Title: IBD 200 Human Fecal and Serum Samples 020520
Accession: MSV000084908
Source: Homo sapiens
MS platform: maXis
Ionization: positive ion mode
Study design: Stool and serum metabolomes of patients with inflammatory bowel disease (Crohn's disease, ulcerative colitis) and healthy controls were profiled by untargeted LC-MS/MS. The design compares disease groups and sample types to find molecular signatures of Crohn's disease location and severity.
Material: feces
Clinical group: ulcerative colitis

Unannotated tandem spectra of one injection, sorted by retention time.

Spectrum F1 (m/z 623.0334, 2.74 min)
623.032:984 558.016:277 541.004:63 540.005:999 477.988:330 475.991:166 455.986:178 415.971:112 413.978:100 393.969:172 353.952:38 351.957:55 331.952:100 291.937:38 290.927:46

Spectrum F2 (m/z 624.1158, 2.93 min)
622.029:999 558.018:24 540.004:87 485.019:13 477.989:29 475.993:15 455.985:13 448.071:34 447.069:136 430.061:20 429.058:96 404.082:25 403.079:108 386.072:38 385.069:205 367.059:30 359.088:30 341.080:27 332.033:17 288.038:14 270.026:55 252.015:38 234.006:33 226.036:31 208.026:28 196.058:50 190.014:16 178.048:22

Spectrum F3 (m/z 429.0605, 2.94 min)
429.058:179 411.051:56 404.081:136 403.079:592 397.040:63 387.067:47 386.073:144 385.069:999 367.061:230 359.090:156 341.079:85 332.031:53 288.037:156 272.033:56 271.030:67 270.026:563 261.021:71 252.013:375 244.046:80 235.008:73 234.006:251 226.036:472 212.018:64 208.026:454 196.059:168 190.015:314 178.048:235 136.039:88

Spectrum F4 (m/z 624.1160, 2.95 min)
622.029:999 558.013:33 541.007:11 540.005:96 485.014:11 477.985:32 475.993:14 455.981:13 448.073:20 447.070:77 430.064:11 429.058:59 404.084:14 403.079:69 393.970:17 386.071:28 385.069:133 367.058:15 359.090:19 332.032:22 288.036:11 270.026:41 252.017:22 234.006:24 226.036:16 208.026:17 196.058:30 178.049:15

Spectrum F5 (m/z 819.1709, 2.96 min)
624.109:17 465.074:31 451.066:13 449.072:36 448.074:199 447.069:999 431.061:15 430.062:96 429.059:471 421.087:20 405.061:11 404.090:21 403.080:139 386.069:19 385.069:175 359.096:14 270.027:22 252.018:11 218.039:12

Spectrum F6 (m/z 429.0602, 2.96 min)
429.059:93 423.013:90 411.049:95 404.077:71 403.078:596 397.037:73 386.075:206 385.069:999 367.054:189 359.087:116 341.077:284 332.034:71 288.035:254 270.026:609 261.020:87 252.013:450 244.051:78 243.011:75 239.027:85 234.006:371 230.022:80 227.041:121 226.037:587 208.025:442 196.057:303 190.015:245 179.051:69 178.049:287

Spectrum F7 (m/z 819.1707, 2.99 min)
684.043:35 644.016:42 624.119:41 503.190:27 485.014:31 451.068:40 448.073:201 447.070:999 434.437:33 430.060:121 429.060:664 405.057:28 404.080:66 403.082:100 385.066:155 341.037:29 270.025:45 218.038:34 196.065:29

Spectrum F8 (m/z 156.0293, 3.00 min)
150.054:187 136.039:116 122.058:170 109.047:90 108.043:999 106.026:118 81.033:258 80.049:926 72.936:76 56.965:346

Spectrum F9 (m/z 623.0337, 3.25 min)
623.031:999 558.015:274 541.014:97 540.005:927 477.986:363 475.993:143 457.978:50 455.987:152 415.973:96 413.973:68 393.968:151 352.945:41 351.959:49 331.955:54 289.944:60

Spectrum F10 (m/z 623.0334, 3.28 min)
623.032:999 558.016:228 541.006:79 540.006:859 478.986:41 477.988:279 475.993:151 457.976:40 455.987:144 415.970:94 413.973:44 395.963:44 393.967:121 351.963:39 331.955:46 289.941:81

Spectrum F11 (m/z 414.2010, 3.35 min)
412.239:40 349.919:42 325.124:40 292.902:58 277.113:47 275.104:53 274.126:119 273.122:999 261.093:56 260.089:300 256.113:52 255.110:208 216.122:57 200.070:186 168.062:45 139.091:52 138.090:459 124.072:110 108.040:41

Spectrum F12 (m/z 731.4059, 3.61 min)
731.406:999 644.017:52 622.050:27 381.206:18 342.201:20

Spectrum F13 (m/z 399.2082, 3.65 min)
399.207:999 397.203:119 396.705:320 396.204:87 361.184:95 331.011:98 310.044:112 303.189:92 271.978:111 246.061:84 124.073:95 115.958:92

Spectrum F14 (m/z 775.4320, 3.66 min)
775.429:999 241.141:20 157.082:45

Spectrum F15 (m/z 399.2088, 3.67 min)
399.207:999 397.201:98 396.698:293 381.102:261 363.092:179 247.089:109 246.070:176 234.067:80 193.979:91 149.012:85 115.958:168

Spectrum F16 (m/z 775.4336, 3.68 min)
775.430:999 158.089:54 157.081:127

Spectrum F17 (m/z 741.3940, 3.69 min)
741.390:999 622.037:51

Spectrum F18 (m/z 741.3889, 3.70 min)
741.391:999 740.195:49

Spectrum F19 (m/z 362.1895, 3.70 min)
362.190:999 359.680:142 214.916:133 203.128:131 129.104:185 84.079:166

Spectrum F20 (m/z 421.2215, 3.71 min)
421.221:999 419.302:23 419.218:49 418.720:60 418.216:104 407.093:24 406.067:21 374.445:21 361.180:26 331.219:25 313.212:34 300.916:26 292.871:24 272.089:21 270.085:24

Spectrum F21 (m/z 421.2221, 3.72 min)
421.222:999 419.233:31 418.715:198 418.214:79 396.195:44 388.061:47 387.064:32 309.864:33 305.154:34 268.095:29 224.099:36 218.116:30 167.024:32

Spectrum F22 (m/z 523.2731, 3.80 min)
523.271:999 521.266:96 520.759:111 481.211:39 326.151:48 180.064:51 86.098:55 81.030:42

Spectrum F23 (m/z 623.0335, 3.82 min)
623.031:999 558.016:258 541.011:85 540.004:763 477.990:306 475.992:77 455.987:79 415.969:73 413.974:67 393.971:154 353.953:43 351.960:39 331.953:68

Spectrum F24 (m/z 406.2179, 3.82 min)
406.215:377 404.710:48 404.213:60 392.083:999 382.012:63 374.076:572 298.057:64

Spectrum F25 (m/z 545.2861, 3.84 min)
545.285:999 543.780:25 543.292:70 543.194:26 542.776:78 542.276:134 465.855:26 224.090:24 211.142:24 133.083:32

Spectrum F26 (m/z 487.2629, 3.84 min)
487.260:999 485.761:16 485.251:20 484.751:41 484.249:70 465.163:14 406.210:14 399.878:12 376.364:12 317.033:13

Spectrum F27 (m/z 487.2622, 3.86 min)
487.262:999 485.251:41 485.140:30 484.756:51 484.301:26 484.251:113 313.065:27 216.064:30

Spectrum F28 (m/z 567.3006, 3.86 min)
567.297:999 565.297:117 565.215:26 564.786:46 564.287:147 481.128:25 441.036:26 374.890:22 339.157:24 133.080:27

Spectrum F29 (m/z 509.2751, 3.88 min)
509.275:999 507.265:34 506.765:93 506.265:76 481.248:19 425.238:13 415.002:19 406.853:15 356.146:12 331.177:15 275.020:13

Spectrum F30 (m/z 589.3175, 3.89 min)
589.313:999 587.806:41 587.312:78 586.807:77 586.298:154 586.175:39 477.890:28 464.892:32 177.113:67 163.033:28 133.084:30 119.044:30 89.058:53

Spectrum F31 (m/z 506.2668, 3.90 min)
506.264:999 503.244:212 470.242:335 383.080:253 270.106:202 194.073:281

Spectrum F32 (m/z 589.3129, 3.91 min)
589.309:999 587.805:25 587.306:84 587.247:19 587.194:17 586.806:67 586.302:121 349.182:16 133.083:14 89.059:29

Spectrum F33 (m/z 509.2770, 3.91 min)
509.274:999 507.272:54 506.762:98 506.269:74 402.962:47 380.398:52 194.079:50 175.812:48 89.059:109

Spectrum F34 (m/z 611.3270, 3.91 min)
611.325:999 609.324:86 608.815:114 608.313:87 577.174:65 521.279:50 180.099:56 177.112:94 133.090:56

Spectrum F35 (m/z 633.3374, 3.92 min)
633.336:999 631.826:44 630.834:54 630.323:133 618.307:37 373.073:37 89.058:39

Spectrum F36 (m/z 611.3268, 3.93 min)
611.323:999 609.814:22 609.318:69 608.811:61 608.310:113 567.124:15 305.146:16 144.074:12 133.083:31 99.039:13 89.058:16

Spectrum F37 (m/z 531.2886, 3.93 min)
531.288:999 528.776:36 528.289:94 389.088:30

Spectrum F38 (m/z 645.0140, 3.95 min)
620.831:374 619.311:532 612.323:290 611.834:588 611.326:999 547.304:229 481.272:262 397.215:242 349.186:302 305.160:290 133.083:483

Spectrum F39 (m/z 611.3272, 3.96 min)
611.322:999 609.802:29 609.312:43 608.818:63 608.328:93 497.092:23 239.144:25 177.108:56 155.069:29 133.084:122 89.060:61

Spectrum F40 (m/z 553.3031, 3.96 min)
553.301:999 550.796:43 550.292:67 533.267:41 533.211:36 532.273:152

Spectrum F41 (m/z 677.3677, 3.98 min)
677.370:999 674.861:143 674.354:123 286.955:70 243.115:49 177.109:108 133.082:82

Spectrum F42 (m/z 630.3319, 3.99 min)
630.329:999 622.344:247 481.289:200 371.229:217 331.170:247 261.127:210 221.139:220 177.108:237 156.074:244 133.083:427 89.058:630 87.042:227

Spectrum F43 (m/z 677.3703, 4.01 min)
677.365:999 675.364:74 674.861:95 674.365:159 572.543:53 327.204:59 177.112:66 133.081:97 131.068:59

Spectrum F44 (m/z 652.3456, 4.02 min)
652.342:999 650.219:224 644.385:276 243.121:254 217.101:203 195.125:194 133.083:497 89.058:436

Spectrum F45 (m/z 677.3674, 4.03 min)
677.365:999 675.864:43 675.365:100 674.854:37 674.352:100 619.118:21 177.111:37 133.084:42 87.043:22

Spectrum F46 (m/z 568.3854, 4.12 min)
568.385:127 401.943:27 282.166:51 266.163:45 265.161:112 264.157:999 247.153:93 246.145:349 235.128:48 230.127:101 229.121:304 217.119:370 211.103:31 199.109:67 189.122:29 187.075:71 185.131:53 177.108:27 175.071:29 174.060:31 173.058:107 149.058:40 149.031:27 143.082:68 135.042:55 131.082:46 130.072:30 129.070:56

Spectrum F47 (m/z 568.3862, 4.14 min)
568.384:210 530.897:47 282.164:44 265.160:210 264.157:999 247.152:77 246.146:483 235.131:143 229.119:453 218.118:63 217.121:508 211.110:42 190.084:73 189.123:84 187.071:118 185.131:55 175.072:46 173.060:72 163.075:43 161.059:47 143.084:88 135.041:85 129.066:119 81.068:87

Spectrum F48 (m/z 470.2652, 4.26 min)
470.263:375 453.163:220 450.131:36 435.153:117 347.184:36 346.181:354 345.179:999 344.174:257 343.161:45 313.231:41 285.157:63 254.943:35 166.086:63 161.091:36 126.088:42 98.985:40 83.086:81

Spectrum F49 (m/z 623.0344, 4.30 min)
623.031:999 559.015:38 558.017:307 541.008:115 540.007:903 477.989:301 475.993:161 457.983:71 455.987:110 416.964:46 415.970:115 413.977:117 393.968:145 352.945:47 351.955:65 331.951:79 290.924:37 180.099:58

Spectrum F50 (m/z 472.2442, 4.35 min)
367.032:53 347.151:140 325.310:56 304.169:88 303.168:111 270.107:60 258.963:54 180.100:999 168.063:93 136.075:56 124.074:82

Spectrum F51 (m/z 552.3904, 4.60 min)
552.389:139 264.151:49 249.164:151 248.163:999 246.144:115 231.133:53 177.110:53 175.074:162 163.074:102 161.058:98 149.060:237 133.081:149 131.085:72 89.059:90
